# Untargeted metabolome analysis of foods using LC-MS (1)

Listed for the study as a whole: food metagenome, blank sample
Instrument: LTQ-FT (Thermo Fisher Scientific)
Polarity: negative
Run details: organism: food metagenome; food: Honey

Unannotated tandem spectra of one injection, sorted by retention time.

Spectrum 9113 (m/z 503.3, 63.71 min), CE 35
486.4   50
485.5   100
457.6   41
441.5   36
407.4   39
384.4   27
383.4   55
369.4   35
357.4   28
339.4   29

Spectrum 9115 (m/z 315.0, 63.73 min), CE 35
300.1   100
297.3   3
287.1   2
271.1   2

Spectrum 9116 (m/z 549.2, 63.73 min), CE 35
531.3   16
509.3   5
505.0   7
503.3   100
500.5   3
495.9   4
487.5   3
453.5   3
451.3   3
432.2   4

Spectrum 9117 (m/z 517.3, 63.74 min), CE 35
500.4   100
499.4   13
474.6   4
472.4   11
456.4   6
454.3   4
442.5   20
441.5   5
438.4   15
398.5   3

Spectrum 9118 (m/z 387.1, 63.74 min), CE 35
369.2   35
368.5   7
351.3   14
343.2   12
342.1   4
341.2   100
340.6   6
325.5   4
314.4   3
307.4   5

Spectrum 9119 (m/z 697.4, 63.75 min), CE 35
680.3   5
676.4   8
661.9   3
652.3   4
622.4   3
578.0   3
518.5   100
517.4   26
516.4   3
468.5   3

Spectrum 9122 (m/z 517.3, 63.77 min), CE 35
500.4   100
499.4   65
474.2   9
472.5   11
471.5   8
456.4   9
442.4   17
441.3   12
438.4   13
437.4   7

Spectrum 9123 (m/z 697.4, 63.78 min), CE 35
679.9   3
655.2   3
652.2   7
640.0   2
618.2   3
612.0   3
518.5   100
517.5   22
379.0   2

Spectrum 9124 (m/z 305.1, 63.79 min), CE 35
287.2   98
286.2   100
275.0   31
261.2   21
245.2   21
215.2   20
179.1   17
161.1   23
143.0   64
124.9   17

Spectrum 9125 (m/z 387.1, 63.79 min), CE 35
371.3   3
369.3   28
368.6   15
351.5   7
343.2   5
341.1   100
325.3   7
323.0   3
262.6   3
245.0   2

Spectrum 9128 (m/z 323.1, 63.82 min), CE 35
306.3   9
305.1   20
276.9   11
233.1   100
221.0   11
172.8   9
160.9   49
143.0   49
113.1   21
100.9   16

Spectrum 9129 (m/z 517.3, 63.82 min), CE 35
500.5   100
499.4   72
474.4   6
472.6   11
471.6   10
455.5   8
442.5   20
441.5   18
438.4   13
437.4   9

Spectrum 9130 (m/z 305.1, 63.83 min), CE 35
287.3   89
286.2   100
277.1   12
275.1   19
261.0   34
215.1   37
161.0   33
143.0   83
124.9   20
112.9   19

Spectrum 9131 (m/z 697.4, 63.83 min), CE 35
689.0   7
684.0   3
654.5   9
570.8   3
562.1   3
520.5   4
518.5   100
517.5   20
413.0   3
376.9   4

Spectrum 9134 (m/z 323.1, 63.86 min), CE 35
305.1   46
235.1   13
233.0   81
221.1   20
203.0   11
179.0   16
161.0   100
142.9   25
113.0   24
101.0   27

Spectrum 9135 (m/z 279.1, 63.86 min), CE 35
161.0   100

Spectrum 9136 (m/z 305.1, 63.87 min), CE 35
287.3   100
286.2   79
261.2   14
245.1   15
215.0   30
179.1   13
161.0   20
143.0   54
127.0   21
125.0   19

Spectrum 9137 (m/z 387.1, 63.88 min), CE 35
370.1   4
369.4   41
368.3   12
351.3   16
343.1   7
341.2   100
327.2   4
325.2   6
323.0   4
179.1   4

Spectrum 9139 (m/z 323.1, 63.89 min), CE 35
305.2   44
235.1   13
233.1   79
221.1   16
203.1   12
179.0   17
160.9   100
143.0   20
112.9   28
101.0   18

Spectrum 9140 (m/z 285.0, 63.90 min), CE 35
285.1   61
268.1   37
267.2   100
258.1   71
242.1   70
241.1   85
240.4   40
214.2   41
166.0   82
150.9   75

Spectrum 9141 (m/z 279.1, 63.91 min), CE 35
161.1   100

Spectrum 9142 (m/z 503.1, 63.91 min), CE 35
485.3   100
472.5   28
459.1   27
457.3   68
441.4   47
383.4   49
369.3   43
341.2   40
323.2   59
221.2   41

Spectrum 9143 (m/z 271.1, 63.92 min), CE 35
253.1   100
243.0   7
241.0   6
227.1   13
225.2   21
215.0   13
209.0   7
197.0   10
165.1   6
151.0   10

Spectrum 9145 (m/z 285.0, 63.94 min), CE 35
285.1   67
268.2   29
267.1   89
258.1   88
257.1   48
242.1   56
241.2   73
165.9   100
152.0   33
151.0   75

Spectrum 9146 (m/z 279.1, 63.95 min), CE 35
261.2   3
161.0   100

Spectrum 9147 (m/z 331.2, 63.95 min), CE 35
316.3   6
313.3   74
295.3   15
285.3   100
283.2   34
267.2   25
265.3   55
249.3   6
235.0   10
195.0   7

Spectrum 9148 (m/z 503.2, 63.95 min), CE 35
485.2   100
459.3   30
457.2   40
441.5   30
431.3   19
421.4   19
383.3   29
341.2   17
323.1   43
179.0   17

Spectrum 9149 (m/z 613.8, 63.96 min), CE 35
595.2   100
569.0   31
517.4   60
507.9   23
501.0   32
497.9   26
451.4   65
321.6   25
311.2   27
254.2   22

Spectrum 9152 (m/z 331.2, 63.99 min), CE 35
315.7   3
313.3   43
295.3   6
285.4   100
283.3   11
267.2   16
265.2   34
235.1   5
195.1   7
155.1   4

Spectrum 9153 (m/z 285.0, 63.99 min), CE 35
285.1   34
268.2   44
267.1   91
258.1   80
242.2   54
241.1   66
195.1   35
166.0   100
151.9   40
150.9   66

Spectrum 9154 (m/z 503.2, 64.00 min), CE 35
486.3   23
485.4   54
473.4   27
457.2   100
439.6   24
375.3   21
341.1   38
323.2   65
221.1   29
179.0   34

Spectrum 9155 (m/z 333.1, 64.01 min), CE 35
315.2   100
314.3   23
305.2   8
297.2   10
287.2   77
286.3   91
284.4   11
271.2   21
268.1   10
266.1   32

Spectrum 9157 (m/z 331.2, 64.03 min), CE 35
313.2   30
295.2   4
285.3   100
283.3   9
267.3   11
265.2   33
249.2   3
235.0   4
195.2   6
171.2   3

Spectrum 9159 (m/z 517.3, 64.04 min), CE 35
500.2   3
499.3   100
473.4   16
471.3   12
455.5   9
451.5   4
441.4   18
437.4   9
407.5   5
397.4   4

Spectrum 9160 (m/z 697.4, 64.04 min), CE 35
688.1   16
679.6   8
678.9   15
653.5   5
651.1   4
635.2   9
621.5   4
517.4   100
489.3   4
473.5   3

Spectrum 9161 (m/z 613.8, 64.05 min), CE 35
595.4   53
567.6   100
555.3   45
554.5   39
538.7   34
526.8   36
517.5   52
439.3   66
431.2   35
289.6   56

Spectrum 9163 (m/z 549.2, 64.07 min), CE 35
534.4   3
530.7   5
522.1   6
519.1   7
505.3   19
503.3   100
487.5   4
485.3   3
449.6   5
398.9   4

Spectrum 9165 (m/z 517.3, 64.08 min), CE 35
500.5   4
499.4   100
473.5   34
471.4   17
455.5   9
441.3   12
437.3   9
421.2   2
407.2   3
397.5   5

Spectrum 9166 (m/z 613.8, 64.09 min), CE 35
599.1   84
596.4   69
595.2   99
569.3   100
568.5   44
567.1   76
523.0   79
449.4   48
413.3   62
273.9   53

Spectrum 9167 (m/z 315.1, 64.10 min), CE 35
300.0   100
297.2   10
271.2   8

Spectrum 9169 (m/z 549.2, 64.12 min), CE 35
530.3   3
529.5   6
528.3   2
505.3   12
503.2   100
477.2   3
461.3   4
459.4   5
455.4   3
225.1   4

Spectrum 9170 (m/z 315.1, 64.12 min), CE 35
300.0   100
297.3   7
296.3   3
271.2   7

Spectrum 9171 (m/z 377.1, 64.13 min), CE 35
359.3   39
358.4   43
346.6   16
343.3   29
341.2   51
333.0   32
331.1   26
263.0   31
179.1   100
161.0   38

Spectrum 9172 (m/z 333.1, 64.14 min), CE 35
315.3   100
314.5   37
305.4   9
297.2   28
287.0   81
286.3   75
285.4   19
271.3   22
266.4   27
265.7   11

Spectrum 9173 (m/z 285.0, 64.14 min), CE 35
269.3   100
259.0   11
243.2   27
241.2   15
239.2   16
227.2   14
225.2   12
167.0   10
161.1   11
125.0   40

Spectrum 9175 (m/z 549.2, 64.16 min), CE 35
549.1   3
531.3   4
519.3   4
512.9   7
505.4   2
503.4   100
473.4   3
463.6   5
430.9   3
385.8   3

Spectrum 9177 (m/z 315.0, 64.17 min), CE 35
301.0   2
300.0   100
297.3   10
296.6   2
272.1   2
271.1   8

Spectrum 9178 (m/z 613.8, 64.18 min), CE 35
595.3   100
589.4   50
523.8   46
517.0   72
512.2   51
502.6   69
468.8   75
358.3   81
287.3   72
271.1   70

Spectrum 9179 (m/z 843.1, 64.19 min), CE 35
824.8   61
819.4   40
797.1   100
789.0   17
747.8   57
710.3   63
672.2   30
608.5   20
532.3   18
462.2   19

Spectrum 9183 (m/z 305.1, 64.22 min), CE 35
287.2   66
286.3   100
275.2   11
261.0   36
214.9   20
178.8   15
161.0   15
143.0   48
125.0   10
112.9   16

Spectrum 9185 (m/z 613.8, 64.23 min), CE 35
595.1   100
593.2   29
569.4   43
564.4   27
549.9   39
493.5   23
451.4   57
298.9   29
271.9   38
238.9   34

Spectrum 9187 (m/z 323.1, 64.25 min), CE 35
305.1   46
279.3   11
277.3   10
233.1   63
221.1   17
179.0   24
161.0   100
142.9   26
113.0   33
101.0   19

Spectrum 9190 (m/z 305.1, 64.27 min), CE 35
287.3   98
286.2   100
261.2   26
215.0   21
179.0   16
160.9   20
143.0   59
127.0   17
124.9   30
113.0   27

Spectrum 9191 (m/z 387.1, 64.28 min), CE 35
369.3   45
368.6   8
351.3   10
343.1   5
341.1   100
325.2   4
322.6   3
307.3   5
287.3   3
161.0   3

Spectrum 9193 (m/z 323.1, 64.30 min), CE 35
305.1   56
279.2   16
233.1   84
221.0   14
203.1   24
179.0   20
161.0   100
143.0   32
112.9   37
101.0   22

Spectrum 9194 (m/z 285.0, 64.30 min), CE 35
285.1   66
267.1   100
257.2   64
243.1   48
241.1   75
239.1   35
229.1   36
213.1   45
169.1   33
151.0   86

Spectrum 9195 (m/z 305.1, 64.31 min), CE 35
287.2   96
286.3   100
261.2   28
215.1   28
178.9   18
160.9   26
142.9   52
126.9   17
124.9   18
113.0   18

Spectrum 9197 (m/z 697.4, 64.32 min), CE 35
679.6   5
653.4   6
651.4   5
637.2   3
621.3   7
579.1   4
519.4   6
517.4   100
411.1   3
407.3   6

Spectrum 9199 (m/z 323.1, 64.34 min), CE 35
305.2   50
235.1   11
233.0   88
221.1   18
203.1   19
178.9   18
161.0   100
143.0   25
113.0   40
100.9   19

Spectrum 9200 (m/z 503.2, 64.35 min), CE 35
485.4   81
459.3   38
457.2   94
441.2   70
435.9   25
341.3   100
323.2   80
221.0   25
178.9   40
161.0   38
